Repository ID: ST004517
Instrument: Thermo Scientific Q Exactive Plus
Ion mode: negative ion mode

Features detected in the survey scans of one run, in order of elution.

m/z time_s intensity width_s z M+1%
88.9881 190 6.5e5 2 - -
226.0359 190 1.5e5 7 1 10
225.0882 192 3.9e5 9 1 11
231.1351 192 2.0e5 8 1 13
217.1195 193 1.4e5 8 - -
179.0351 196 1.8e5 24 - -
203.0828 199 2.2e5 77 - -
227.1040 201 1.5e5 8 - -
228.0338 202 2.7e5 8 1 10
112.9856 203 5.0e5 27 - -
197.0457 204 1.1e5 8 1 9
246.0443 205 1.3e5 11 1 10
281.0992 205 5.7e5 9 1 9
88.9881 206 6.5e5 6 - -
258.1462 208 9.5e4 8 1 13
241.8992 209 1.8e5 59 - -
207.9316 212 3.6e5 261 - -
214.8802 212 1.9e5 61 - -
161.0821 213 9.4e4 9 1 10
316.1516 215 2.6e5 9 1 16
235.9266 215 3.7e5 263 - -
221.0669 216 4.1e5 7 1 8
261.0077 219 4.8e5 7 1 9
201.1248 219 2.1e5 7 1 10
240.0517 219 2.0e5 7 1 11
89.0245 222 1.1e6 9 - -
346.1623 222 3.3e5 6 1 14
112.9857 227 5.0e5 12 - -
227.1404 227 1.5e5 8 1 12
245.0971 227 8.9e4 18 - -
161.0457 228 5.8e5 6 1 6
158.0824 229 1.3e5 13 1 7
227.1041 230 2.5e5 6 1 12
208.0652 231 1.8e5 5 - -
88.9881 232 3.7e5 16 - -
273.1096 233 1.5e5 5 1 14
413.0994 234 1.8e5 4 1 21
274.0337 234 1.2e5 5 1 13
160.0406 234 3.6e5 5 - -
162.0563 234 1.7e5 5 - -
112.9857 235 5.4e5 26 - -
259.1303 235 4.8e5 5 1 12
153.0196 235 8.9e4 6 - -
246.9921 235 2.4e5 6 1 8
277.1197 236 1.0e6 6 1 16
316.1517 236 4.8e5 5 1 13
554.1411 237 1.1e5 5 1 24
165.0308 238 3.4e5 4 1 7
344.1830 239 1.1e5 5 1 13
269.1147 241 1.3e5 4 1 12
187.0615 241 1.0e5 7 1 10
216.0880 241 4.2e5 5 1 9
184.0618 242 4.1e5 5 1 8
357.0766 242 6.7e5 10 1 15
229.1560 244 3.0e5 4 1 12
231.1353 244 6.1e5 5 1 12
253.1198 246 1.8e5 4 1 14
333.0766 247 1.8e5 4 1 13
89.0246 247 1.0e6 2 - -
209.0934 247 1.1e5 65 - -
89.0245 248 1.1e6 2 - -
216.9808 249 1.1e5 5 - -
185.0433 249 1.0e5 6 - -
176.0390 251 1.8e5 14 - -
373.1733 252 1.3e5 8 1 17
145.0509 252 9.0e5 4 1 6
242.0133 252 2.5e5 3 1 10
246.9922 252 1.5e5 4 1 8
837.3016 253 1.3e5 5 1 34
191.0565 254 2.1e5 4 1 6
360.1418 254 2.0e5 4 1 12
176.0389 255 4.9e5 5 1 7
343.0610 255 2.4e5 4 1 13
302.1362 256 1.5e5 5 1 14
420.0468 256 1.4e5 4 1 13
281.0895 256 2.1e5 3 1 9
225.0885 257 1.3e5 4 1 11
279.0851 258 1.5e5 3 1 9
329.1836 258 2.1e5 4 1 13
316.1519 259 3.2e5 4 1 13
123.0453 260 6.5e5 10 - -
143.0716 260 4.0e5 7 - -
272.1622 260 1.6e5 4 1 14
89.0245 261 9.5e5 3 - -
269.0673 261 1.0e5 5 1 13
545.1302 262 9.3e4 3 1 28
207.0337 263 4.0e5 4 1 7
112.9858 264 5.7e5 10 - -
229.1562 264 8.8e5 6 1 11
344.1832 266 2.0e5 4 1 15
302.1363 266 2.4e5 4 1 11
305.1183 266 2.1e5 4 1 14
216.0340 266 1.6e5 4 1 7
343.1165 267 3.0e5 4 1 14
167.0353 267 2.4e5 5 1 11
406.1124 267 1.1e5 4 - -
418.0313 268 4.0e5 4 1 14
389.1223 268 3.8e5 4 1 16
189.0773 268 1.9e5 5 1 8
233.1035 268 1.1e5 6 - -
259.1305 269 3.0e5 5 1 10
221.0937 270 7.1e5 4 1 10
346.1626 270 3.9e5 4 1 15
158.0825 270 3.2e5 7 1 8
316.1518 271 6.5e5 4 1 14
183.0302 271 5.7e5 4 1 9
154.0149 271 1.6e5 3 - -
349.0135 271 1.3e5 8 - -
116.9288 272 3.1e5 140 - -
271.0706 272 2.8e5 6 1 12
249.0885 272 2.3e5 4 1 12
429.1547 272 2.3e5 3 1 24
116.0506 272 1.9e5 4 - -
204.0805 272 1.1e5 4 - -
665.1824 272 9.9e4 3 1 29
206.0462 272 9.3e4 8 - -
323.1354 272 1.3e5 3 1 15
255.0515 272 1.2e5 3 1 11
385.1411 272 1.1e5 4 1 26
117.0560 273 1.5e5 53 - -
272.1622 273 1.1e5 3 - -
135.0454 274 2.7e5 4 1 8
385.0913 274 9.7e4 3 - -
163.0404 274 2.6e5 4 1 9
363.1093 274 2.3e5 3 1 17
282.0625 274 2.3e5 4 1 11
249.0387 274 1.5e5 4 - -
266.0288 274 1.4e5 4 - -
409.1986 274 1.0e5 4 1 20
344.1469 275 1.4e5 4 1 12
380.1470 275 1.3e5 4 1 17
286.0033 275 1.2e5 4 - -
388.1734 276 1.2e5 4 1 16
235.1093 276 1.1e5 3 1 12
374.1576 277 3.3e5 4 1 16
265.0935 278 1.0e6 4 1 11
221.0686 279 3.7e5 4 1 9
160.0408 279 2.2e5 4 - -
362.1399 279 1.0e5 3 1 12
89.0246 280 9.9e5 5 - -
258.0525 280 2.0e5 3 1 13
321.0485 280 1.1e5 3 - -
279.0992 280 6.9e5 3 1 13
261.0887 280 1.1e5 5 1 18
324.0237 281 9.4e5 3 1 11
316.1521 281 2.9e5 4 1 13
387.0196 281 2.4e5 3 1 13
216.1246 281 1.2e5 3 1 10
394.1626 281 9.6e4 4 1 16
291.0993 282 2.4e5 3 1 15
357.0769 282 1.3e5 3 1 15
230.0134 282 1.0e5 4 - -
259.1305 283 2.9e5 3 1 11
252.0884 283 1.3e5 4 1 10
447.0546 284 3.0e5 3 1 18
221.1037 284 1.6e5 3 1 11
186.0235 284 1.4e5 4 1 9
388.1735 285 1.3e5 4 - -
89.0246 285 9.6e5 5 - -
293.1151 285 5.3e5 3 1 17
222.0777 286 3.2e5 4 1 12
247.1093 287 5.0e5 3 1 14
373.1735 287 4.2e5 3 1 16
436.1694 287 1.2e5 3 1 15
342.1677 287 1.8e5 4 1 13
423.1782 287 1.4e5 6 1 24
335.1256 287 9.2e4 5 1 18
450.1459 289 3.0e5 4 1 21
297.0668 289 2.6e5 3 1 12
513.1419 289 1.2e5 4 1 24
367.1628 289 1.0e5 8 1 16
229.1562 289 4.0e5 4 1 11
365.1361 289 1.1e5 4 1 21
94.0300 290 1.1e6 3 - -
216.0882 290 2.4e5 4 1 10
325.0684 290 8.9e4 4 1 13
261.0081 292 9.0e5 3 1 9
189.0774 292 2.2e5 3 1 9
232.1196 292 1.9e5 3 1 11
360.1420 292 9.5e4 8 - -
377.1224 292 9.2e4 4 1 13
227.1043 293 4.4e5 8 1 11
188.0358 293 1.5e5 4 1 10
176.0358 294 1.0e5 4 - -
165.1037 294 4.0e5 3 1 9
227.0568 294 2.7e5 3 1 11
264.0884 294 2.1e5 4 - -
294.0716 294 1.1e5 3 - -
277.0812 294 1.0e5 3 - -
137.0611 295 9.1e5 4 1 8
245.1512 296 1.4e5 4 1 11
109.0297 296 1.5e5 6 1 7
241.1088 298 1.7e5 3 1 14
325.0078 298 1.1e5 3 - -
274.9868 298 9.1e4 7 - -
89.0246 298 9.7e5 8 - -
303.0629 298 7.0e5 3 1 15
197.0436 298 1.6e5 6 - -
270.0813 299 1.9e5 3 1 23
214.0339 299 9.0e4 6 - -
322.1052 299 9.0e4 3 1 15
371.0451 299 3.1e5 3 1 17
455.1205 299 9.5e4 25 - -
336.1210 300 1.4e5 3 1 16
384.2149 300 9.3e4 5 - -
225.0775 301 2.8e5 3 1 12
261.0081 302 4.2e5 3 1 9
394.1628 302 1.7e5 3 1 22
89.0246 304 9.3e5 6 - -
239.1044 305 4.4e5 3 1 12
138.0564 306 2.8e5 4 1 8
403.1732 306 2.2e5 8 - -
232.0656 306 9.5e4 4 - -
341.1474 306 9.3e4 3 - -
347.0926 307 1.6e5 3 1 17
524.1833 307 9.0e4 4 1 25
137.0247 307 6.7e5 5 1 7
93.0347 307 1.9e5 5 - -
181.0641 307 1.4e5 4 - -
196.0621 308 1.7e5 3 1 8
263.1409 308 1.3e5 3 1 19
223.1094 308 9.7e4 27 1 14
315.1460 309 2.0e5 4 - -
378.1416 309 1.1e5 3 - -
284.1261 309 3.5e5 4 1 12
369.1787 309 8.8e4 6 1 18
153.0198 310 3.9e5 4 1 7
293.1154 310 1.3e5 4 1 14
350.1367 310 1.2e5 6 1 18
235.0831 310 5.0e5 3 1 9
305.0709 310 2.3e5 18 1 13
305.0790 310 1.5e5 4 1 19
241.1090 310 1.4e5 4 1 13
293.1016 311 1.8e5 3 1 9
257.1405 311 8.8e4 3 - -
405.2253 311 4.4e5 7 1 19
89.0247 312 9.5e5 3 - -
252.0886 312 3.6e5 3 1 11
408.1423 312 2.0e5 3 1 17
385.0609 313 1.4e5 22 - -
303.0189 313 1.2e5 3 1 13
323.1356 313 2.3e5 4 1 15
189.0775 313 1.2e5 4 - -
359.0782 314 1.1e5 4 1 25
258.0449 314 9.0e4 3 - -
309.1200 315 1.1e6 3 1 13
369.0295 315 3.2e5 5 1 13
290.0711 315 5.2e5 4 1 10
289.0727 316 1.8e5 4 - -
245.0938 316 2.2e5 6 - -
161.0824 316 1.4e5 4 1 8
287.1258 317 9.0e4 4 1 14
243.1721 317 3.9e5 4 1 12
259.0732 317 1.7e5 3 1 13
316.1522 317 1.3e5 4 1 12
172.0985 317 1.1e5 4 - -
342.1680 318 1.9e5 14 - -
284.1625 318 1.1e5 10 1 15
358.1996 319 4.1e5 3 1 17
305.0790 319 1.5e5 3 1 14
275.0241 319 9.8e4 3 - -
285.0448 320 1.7e5 3 1 13
307.0868 320 9.6e4 3 1 15
267.0996 320 9.9e5 3 1 12
269.0425 320 3.6e5 3 1 11
165.0198 321 4.1e5 9 - -
265.1302 321 1.8e5 3 1 11
260.1049 321 1.8e5 3 1 14
259.1195 322 1.7e5 5 1 12
343.1996 323 1.4e5 4 - -
188.0934 323 3.1e5 3 1 7
239.9980 323 2.6e5 3 1 9
179.0356 325 6.3e5 3 1 8
293.1517 325 2.3e5 3 1 16
190.0516 325 2.2e5 4 1 10
215.0834 326 1.7e5 4 1 12
253.1090 326 9.6e4 3 1 13
137.0612 326 1.4e5 4 1 11
227.0569 326 1.3e5 3 1 10
328.1524 326 1.3e5 3 1 13
330.2045 326 9.7e4 4 1 16
249.0389 326 9.6e4 4 1 11
363.1098 326 9.0e4 2 1 21
244.0471 326 8.9e4 4 - -
286.1782 327 2.5e5 3 1 15
311.1147 327 2.1e5 4 1 17
408.1788 327 1.3e5 3 1 19
472.2427 327 3.4e5 3 1 24
196.0258 327 1.7e5 4 1 10
89.0247 328 9.6e5 21 - -
273.0084 328 7.8e5 3 1 9
261.0889 328 4.7e5 5 1 14
405.2254 328 1.8e5 9 1 17
310.0942 328 1.1e5 3 - -
266.9953 328 1.0e5 3 - -
197.0437 329 2.1e5 6 1 7
241.1202 329 1.6e5 4 1 12
101.0610 329 1.2e5 6 - -
112.9859 330 6.6e5 72 - -
151.0405 330 5.9e5 4 1 9
107.0505 330 9.6e4 4 - -
214.0340 330 9.4e4 7 - -
254.1770 330 5.2e5 4 1 14
342.1316 330 1.6e5 4 - -
308.1625 330 1.1e5 4 - -
181.0148 330 1.0e5 3 - -
173.0936 330 8.8e4 4 - -
131.0717 331 3.7e5 5 1 6
347.0927 331 2.9e5 4 1 14
318.1104 331 1.7e5 4 1 15
343.1996 333 2.2e5 6 1 14
224.0571 333 1.4e5 4 1 14
332.1262 333 1.3e5 3 - -
455.1207 333 8.1e5 3 1 22
259.0733 333 2.2e5 4 1 15
315.0555 333 1.1e5 4 1 14
263.1410 333 1.1e5 4 1 13
369.0296 334 1.3e5 4 - -
325.0872 334 1.0e5 5 1 17
159.0668 335 5.2e5 4 1 7
243.1722 335 4.9e5 3 1 13
577.1368 335 1.6e5 3 1 29
331.1318 336 5.0e5 4 1 14
316.1887 336 1.1e5 4 1 14
267.1298 336 2.4e5 3 - -
89.0247 338 9.5e5 7 - -
358.1995 338 4.9e5 5 1 17
615.3011 338 1.2e5 3 1 32
236.0937 338 1.1e5 4 1 13
179.1197 339 1.5e5 3 1 9
94.0300 339 1.3e5 3 - -
143.0718 339 1.3e5 5 1 6
203.0933 339 1.2e5 3 - -
326.1005 339 1.4e5 4 1 16
376.1558 339 1.1e5 3 1 18
236.0572 339 9.8e4 4 1 14
211.0256 340 2.7e5 3 1 11
261.1253 340 5.4e5 30 1 16
233.0075 340 2.0e5 3 1 8
249.9978 340 1.3e5 3 - -
177.0200 340 9.7e4 4 - -
391.1385 341 2.0e5 4 1 17
286.1783 341 1.2e5 4 1 14
353.1466 342 8.9e5 3 1 15
304.0508 342 1.5e5 3 - -
297.0867 342 1.0e5 3 - -
275.1048 342 9.1e4 4 1 19
403.0830 342 9.1e4 3 1 21
259.1197 342 3.0e5 7 1 11
300.1939 342 9.5e4 5 1 16
408.1790 343 1.5e5 3 1 20
201.1140 344 5.6e5 3 1 10
179.0357 344 5.2e5 3 1 10
247.1196 344 1.3e5 3 1 15
371.0455 344 8.8e4 6 1 18
440.1840 344 2.8e5 3 1 25
205.1089 345 8.8e4 4 1 11
250.1094 345 9.0e4 3 - -
369.0298 347 5.7e5 3 1 15
367.1048 347 2.8e5 3 1 19
242.0139 347 1.4e5 4 1 9
89.0247 348 9.4e5 7 - -
455.1211 349 9.1e4 5 - -
264.0925 349 8.9e4 3 - -
137.0249 349 3.1e5 8 - -
279.1095 350 6.9e5 3 1 11
363.1212 350 2.8e5 3 1 18
309.1567 350 1.9e5 5 1 15
153.0199 351 2.6e5 4 1 8
475.2413 351 9.6e4 8 1 21
137.0249 353 9.3e5 4 1 7
273.0085 353 1.2e5 3 - -
93.0348 353 1.2e5 4 - -
112.9860 354 6.4e5 7 - -
172.0986 354 2.4e5 4 1 9
209.0464 354 1.9e5 3 1 11
307.0869 354 1.4e5 4 - -
504.1793 354 3.2e5 3 1 28
376.1550 354 3.0e5 3 1 14
421.1379 355 5.8e5 3 1 20
438.1280 355 2.3e5 3 1 23
375.1324 355 1.3e5 3 1 18
255.0894 355 9.2e4 3 1 11
157.0512 356 1.4e5 4 1 7
204.0708 356 1.7e5 4 1 9
289.0729 357 4.5e5 3 1 16
301.1779 358 1.8e5 3 1 15
355.0506 358 1.6e5 3 1 16
273.1255 358 1.5e5 4 1 18
446.1894 358 1.4e5 2 1 24
323.1260 358 1.3e5 3 1 18
232.0602 358 1.2e5 7 2 26
242.0138 359 3.0e5 3 1 10
333.1356 359 1.6e5 3 1 18
89.0247 359 9.6e5 10 - -
220.0623 359 7.6e5 3 1 12
348.1676 359 5.9e5 3 1 16
331.1775 359 2.1e5 3 1 17
215.0934 359 1.0e5 9 1 14
243.1723 361 4.6e5 3 1 12
